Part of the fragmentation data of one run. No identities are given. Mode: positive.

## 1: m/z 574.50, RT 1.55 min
256.8212:100 191.0403:65 254.8228:59 372.7377:52 258.8178:50 374.7355:45 216.9231:45 198.8622:42 196.8654:37 280.0932:37 203.0519:36 206.8945:32 220.0670:23 232.1029:21 434.6908:20 390.7985:19 272.7960:19 376.7310:19

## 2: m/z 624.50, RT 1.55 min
256.8194:100 254.8224:85 191.0388:69 430.6914:68 432.6938:53 258.8168:51 196.8647:46 216.9216:44 203.0513:43 198.8615:42 280.0905:40 372.7381:39 374.7328:39 488.6539:36 434.6908:29 490.6530:27 428.6958:27 220.0678:26

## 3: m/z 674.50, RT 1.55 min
256.8216:100 203.0530:75 490.6536:72 191.0403:64 254.8238:59 258.8186:54 430.6937:46 280.0905:44 372.7376:40 432.6919:39 374.7331:37 216.9214:35 548.6140:30 314.7798:28 196.8641:27 658.7090:26 486.6626:25 198.8627:24

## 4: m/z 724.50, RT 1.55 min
203.0519:100 191.0403:35 430.6966:32 280.0928:31 548.6121:31 372.7361:28 256.8216:28 546.6102:28 550.6089:28 383.1126:28 219.0271:28 216.9235:24 432.6945:23 374.7314:19 254.8237:18 428.6995:14 220.0676:14 370.7408:14

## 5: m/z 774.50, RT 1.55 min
203.0526:100 606.5719:93 664.5295:93 666.5239:77 490.6527:73 548.6121:70 546.6142:69 608.5634:68 488.6542:68 604.5729:67 430.6964:62 432.6947:60 550.6055:59 668.5247:58 722.4860:58 724.4805:57 662.5314:51 610.5609:50

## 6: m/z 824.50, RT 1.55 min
782.4426:100 780.4480:86 203.0521:76 784.4410:73 664.5252:67 666.5249:60 802.4171:52 778.4472:52 804.4231:52 662.5287:50 548.6066:49 786.4363:45 800.4031:41 383.1154:40 280.0913:40 490.6513:37 668.5223:37 430.6934:35

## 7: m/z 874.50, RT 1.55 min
780.4461:100 782.4430:97 798.4167:70 203.0518:66 784.4428:60 796.4216:57 800.4091:47 680.4982:43 778.4482:40 802.4193:35 794.4221:34 191.0404:33 548.6151:29 863.5374:29 682.4941:28 383.1148:28 280.0920:28 832.5839:28

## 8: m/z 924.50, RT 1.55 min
203.0534:100 800.4169:72 798.4209:68 796.4242:65 784.4503:60 782.4363:53 794.4335:50 780.4526:48 786.4396:45 383.1175:42 778.4424:38 802.4258:38 788.4613:34 548.6124:33 792.4434:33 922.5526:32 219.0270:30 908.5215:27

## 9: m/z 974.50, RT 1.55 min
782.4492:100 780.4523:97 784.4454:83 798.4212:80 796.4183:64 786.4402:59 203.0542:58 800.4206:52 958.3209:50 778.4493:49 972.3045:44 802.4146:43 794.4330:41 956.3308:40 954.3301:36 960.3192:35 788.4465:32 664.5373:31

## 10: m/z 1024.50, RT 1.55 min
782.4424:100 780.4461:87 784.4372:76 798.4152:67 796.4136:56 778.4501:47 786.4346:44 800.4094:40 203.0529:39 794.4266:33 1018.2667:31 1016.2709:31 802.4033:30 892.5380:29 1014.2679:29 383.1123:27 788.4401:26 1012.2914:26

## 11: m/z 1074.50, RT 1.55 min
782.4294:100 780.4401:66 784.4400:60 796.4203:45 786.4297:37 800.4278:36 1068.4049:36 203.0506:35 798.4079:33 1072.4208:32 960.3137:26 280.0892:26 1064.4252:26 958.3135:26 802.4093:24 1066.4293:24 778.4397:23 956.3058:23

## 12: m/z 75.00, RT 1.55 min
60.0429:100 59.0589:87 58.0638:54 61.0387:46 70.0641:15 55.0523:7 56.0485:5 72.0797:5 57.0561:3 69.0371:3 60.4563:3 53.0009:2 73.0671:2

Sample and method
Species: Homo sapiens
Mass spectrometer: TripleTOF 5600+
Run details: clinical group: NASH with hepatocellular carcinoma; method: SWATH positive mode; material: serum
Study: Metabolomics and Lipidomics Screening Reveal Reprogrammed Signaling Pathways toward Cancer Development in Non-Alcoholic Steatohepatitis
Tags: NASH, HCC, Cancer, Metabolomics
